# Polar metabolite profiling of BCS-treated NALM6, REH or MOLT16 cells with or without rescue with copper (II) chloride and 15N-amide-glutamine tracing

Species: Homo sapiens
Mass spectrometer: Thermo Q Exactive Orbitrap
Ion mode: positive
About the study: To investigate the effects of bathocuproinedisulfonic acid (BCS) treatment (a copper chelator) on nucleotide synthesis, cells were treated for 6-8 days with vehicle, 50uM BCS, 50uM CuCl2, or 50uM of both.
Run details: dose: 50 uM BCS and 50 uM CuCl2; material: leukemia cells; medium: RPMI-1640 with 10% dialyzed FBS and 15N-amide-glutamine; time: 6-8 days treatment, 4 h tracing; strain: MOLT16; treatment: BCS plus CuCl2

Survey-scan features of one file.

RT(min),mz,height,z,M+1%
11.11,364.086,1.2e5,-,-
11.11,198.040,8.5e4,-,-
11.11,440.103,6.6e4,-,-
11.14,246.985,6.6e5,-,-
11.14,627.947,2.1e5,-,-
11.14,409.107,1.9e5,-,-
11.14,305.049,1.7e5,-,-
11.14,479.114,1.7e5,-,-
11.14,443.066,1.4e5,-,-
11.14,476.101,1.3e5,-,-
11.14,281.098,1.2e5,-,-
11.14,545.960,1.1e5,-,-
11.14,254.087,1.1e5,-,-
11.14,236.124,1.0e5,-,-
11.14,295.084,9.3e4,-,-
11.14,476.033,8.7e4,-,-
11.14,311.107,8.3e4,-,-
11.14,338.341,8.3e4,-,-
11.14,186.040,7.7e4,-,-
11.16,428.035,5.7e5,-,-
11.16,268.066,2.0e5,-,-
11.16,567.968,1.8e5,-,-
11.16,89.071,1.2e5,-,-
11.16,97.991,8.4e4,-,-
11.16,745.991,7.3e4,-,-
11.16,132.102,6.6e4,-,-
11.19,348.090,1.6e5,-,-
11.19,591.006,1.5e5,-,-
11.19,422.092,1.5e5,-,-
11.19,229.034,8.6e4,-,-
11.19,290.049,8.1e4,-,-
11.19,128.071,7.1e4,-,-
11.21,442.062,9.2e5,-,-
11.21,348.069,6.1e5,1,15
11.21,269.099,5.6e5,-,-
11.21,314.107,3.4e5,-,-
11.21,261.060,1.9e5,-,-
11.21,287.039,1.7e5,-,-
11.21,402.086,1.7e5,-,-
11.21,227.183,1.7e5,-,-
11.21,452.103,1.3e5,-,-
11.21,318.044,1.0e5,-,-
11.21,153.066,7.9e4,-,-
11.21,250.055,6.7e4,-,-
11.21,301.065,6.7e4,-,-
11.24,317.060,2.2e5,-,-
11.24,416.081,8.9e4,-,-
11.24,438.123,7.4e4,-,-
11.26,280.065,4.7e5,-,-
11.26,232.014,3.6e5,1,24
11.26,239.139,2.4e5,-,-
11.26,176.038,1.3e5,-,-
11.26,205.155,1.2e5,-,-
11.26,206.114,9.5e4,-,-
11.26,418.108,8.6e4,-,-
11.26,364.065,8.0e4,-,-
11.26,407.128,8.0e4,-,-
11.26,167.034,7.7e4,-,-
11.26,317.047,7.7e4,-,-
11.26,298.054,7.5e4,-,-
11.28,302.048,1.3e5,-,-
11.28,327.031,9.4e4,-,-
11.28,381.079,8.6e4,-,-
11.28,245.040,6.6e4,-,-
11.28,247.093,6.4e4,-,-
11.31,335.071,4.0e5,1,19
11.31,251.087,3.9e5,-,-
11.31,387.063,3.8e5,-,-
11.31,359.069,3.4e5,-,-
11.31,362.082,9.3e4,-,-
11.31,480.098,7.3e4,-,-
11.31,161.056,6.6e4,-,-
11.31,760.578,6.2e4,-,-
11.31,393.113,6.1e4,-,-
11.33,447.018,4.4e5,-,-
11.33,277.066,3.4e5,-,-
11.33,382.077,2.7e5,-,-
11.33,441.065,2.1e5,-,-
11.33,446.021,9.8e4,-,-
11.33,427.095,7.5e4,-,-
11.36,363.066,2.1e5,-,-
11.36,199.036,1.5e5,-,-
11.36,469.000,1.1e5,-,-
11.36,461.015,8.8e4,-,-
11.36,377.165,7.4e4,-,-
11.36,394.107,7.1e4,-,-
11.38,229.045,8.1e5,-,-
11.38,211.036,2.3e5,-,-
11.38,462.992,2.0e5,-,-
11.38,181.025,2.0e5,-,-
11.38,330.042,1.4e5,-,-
11.38,319.112,1.4e5,-,-
11.38,408.005,1.2e5,-,-
11.38,395.996,1.1e5,-,-
11.38,315.081,9.8e4,-,-
11.41,375.113,4.7e5,1,14
11.41,269.037,4.4e5,-,-
11.41,412.961,9.0e4,-,-
11.43,365.068,5.0e5,-,-
11.43,277.102,5.0e5,-,-
11.43,391.043,3.6e5,-,-
11.43,307.065,2.3e5,-,-
11.43,381.041,1.3e5,-,-
11.43,262.056,1.2e5,-,-
11.43,243.049,1.0e5,-,-
11.43,190.108,8.9e4,-,-
11.43,229.199,8.4e4,-,-
11.43,504.111,7.1e4,-,-
11.43,462.087,7.0e4,-,-
11.43,128.071,5.7e4,-,-
11.46,360.112,3.8e5,-,-
11.46,312.018,8.7e4,-,-
11.46,251.068,8.6e4,-,-
11.46,183.040,8.5e4,-,-
11.46,205.082,8.3e4,-,-
11.46,375.052,7.1e4,-,-
11.48,350.154,3.8e5,-,-
11.48,484.276,1.6e5,-,-
11.48,461.358,1.1e5,-,-
11.48,128.144,9.5e4,-,-
11.48,363.150,9.1e4,-,-
11.48,457.303,8.5e4,-,-
11.48,631.167,6.0e4,-,-
11.51,343.052,3.3e5,-,-
11.51,330.028,3.0e5,-,-
11.51,196.983,1.1e5,-,-
11.51,202.035,9.9e4,-,-
11.51,468.016,8.6e4,-,-
11.53,329.045,2.3e5,-,-
11.53,470.113,1.9e5,-,-
11.53,287.086,1.3e5,-,-
11.53,187.001,1.0e5,-,-
11.53,475.068,9.4e4,-,-
11.53,318.091,8.6e4,-,-
11.53,297.039,8.1e4,-,-
11.53,290.145,6.5e4,-,-
11.53,227.076,6.2e4,-,-
11.53,398.109,6.0e4,-,-
11.53,209.154,5.8e4,-,-
11.56,645.129,2.2e5,1,28
11.56,234.041,1.6e5,-,-
11.56,441.079,1.6e5,-,-
11.56,446.034,1.5e5,-,-
11.56,495.110,1.1e5,-,-
11.56,268.966,1.0e5,-,-
11.56,247.999,7.5e4,-,-
11.56,431.092,6.1e4,-,-
11.56,299.038,5.8e4,-,-
11.58,181.009,6.9e5,-,-
11.58,207.061,5.9e5,-,-
11.58,252.993,5.4e5,-,-
11.58,271.053,2.0e5,-,-
11.58,513.120,1.2e5,-,-
11.58,327.102,1.0e5,-,-
11.58,329.032,8.0e4,-,-
11.58,303.031,7.9e4,-,-
11.58,518.076,7.8e4,-,-
11.58,648.133,6.1e4,-,-
11.58,162.998,6.1e4,-,-
11.61,334.076,6.0e5,1,12
11.61,361.086,2.4e5,-,-
11.61,482.997,1.9e5,-,-
11.61,388.086,7.7e4,-,-
11.63,189.051,7.9e5,-,-
11.63,246.001,7.9e5,1,9
11.63,296.096,4.0e5,-,-
11.63,231.097,3.7e5,-,-
11.63,164.103,2.3e5,-,-
11.63,448.120,1.7e5,-,-
11.63,251.027,1.1e5,-,-
11.63,436.341,6.2e4,-,-
11.66,236.124,2.0e5,-,-
11.66,334.984,2.0e5,-,-
11.66,424.087,7.8e4,-,-
11.66,395.108,7.7e4,-,-
11.66,507.092,7.7e4,-,-
11.66,407.092,7.3e4,-,-
11.66,333.999,6.7e4,-,-
11.66,333.988,6.1e4,-,-
11.68,474.085,2.0e5,-,-
11.68,434.091,1.4e5,-,-
11.68,512.047,8.1e4,-,-
11.71,469.130,2.0e5,-,-
11.71,425.083,1.7e5,-,-
11.71,144.029,1.7e5,-,-
11.71,333.042,1.4e5,-,-
11.71,437.104,1.1e5,-,-
11.71,275.050,1.1e5,-,-
11.73,268.066,1.6e5,-,-
11.73,186.040,8.5e4,-,-
11.73,175.145,7.4e4,-,-
11.73,343.084,7.1e4,-,-
11.73,190.054,6.8e4,-,-
11.73,396.112,6.8e4,-,-
11.73,113.023,6.4e4,-,-
11.73,427.099,6.0e4,-,-
11.73,432.075,5.8e4,-,-
11.75,346.087,2.9e5,-,-
11.75,386.080,2.6e5,-,-
11.75,336.092,2.4e5,-,-
